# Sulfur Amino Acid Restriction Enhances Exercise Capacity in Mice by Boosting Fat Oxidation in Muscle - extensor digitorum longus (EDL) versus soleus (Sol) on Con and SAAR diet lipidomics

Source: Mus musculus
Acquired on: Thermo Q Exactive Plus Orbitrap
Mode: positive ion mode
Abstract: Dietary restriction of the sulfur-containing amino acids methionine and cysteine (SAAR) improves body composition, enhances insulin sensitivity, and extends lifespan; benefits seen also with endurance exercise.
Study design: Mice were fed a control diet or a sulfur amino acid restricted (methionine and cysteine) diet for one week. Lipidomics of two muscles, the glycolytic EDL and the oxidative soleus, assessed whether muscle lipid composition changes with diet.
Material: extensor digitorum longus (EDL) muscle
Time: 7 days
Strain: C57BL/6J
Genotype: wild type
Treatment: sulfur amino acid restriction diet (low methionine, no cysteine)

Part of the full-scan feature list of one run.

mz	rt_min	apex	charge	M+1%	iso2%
519.513	11.70	5.4e5	1	40	-
361.345	11.70	4.8e5	1	29	-
658.292	11.70	3.4e5	-	-	-
616.613	11.70	3.1e5	1	44	-
575.305	11.72	9.8e5	1	32	27
802.734	11.72	7.8e5	-	-	-
774.564	11.72	4.8e5	-	-	-
662.410	11.72	4.2e5	1	42	-
648.394	11.72	3.8e5	1	43	-
386.341	11.75	4.4e5	1	26	-
542.478	11.77	6.9e5	1	36	-
385.346	11.77	4.7e5	-	-	-
381.314	11.77	4.5e5	1	33	-
352.357	11.77	3.0e5	-	-	-
874.567	11.79	7.8e5	1	54	-
273.257	11.79	3.0e5	-	-	-
477.384	11.82	5.7e5	-	-	-
463.368	11.82	5.3e5	-	-	-
453.430	11.82	4.0e5	-	-	-
790.559	11.82	3.2e5	-	-	-
470.456	11.82	2.8e5	-	-	-
321.315	11.84	2.2e6	-	-	-
379.320	11.84	5.9e5	-	-	-
494.565	11.84	3.1e5	-	-	-
535.508	11.84	2.7e5	-	-	-
374.341	11.86	1.0e6	1	25	-
489.384	11.86	6.3e5	-	-	-
754.480	11.86	3.6e5	-	-	-
303.304	11.86	3.3e5	-	-	-
624.555	11.86	2.8e5	1	40	-
437.446	11.89	1.2e6	1	27	-
614.598	11.89	6.8e5	1	41	-
672.402	11.89	5.5e5	1	40	-
383.399	11.89	5.0e5	-	-	-
352.190	11.89	4.7e5	-	-	-
556.367	11.89	4.5e5	-	-	-
750.600	11.91	7.9e5	1	46	-
473.317	11.91	5.7e5	1	37	-
996.641	11.91	4.5e5	-	-	-
420.404	11.91	2.7e5	-	-	-
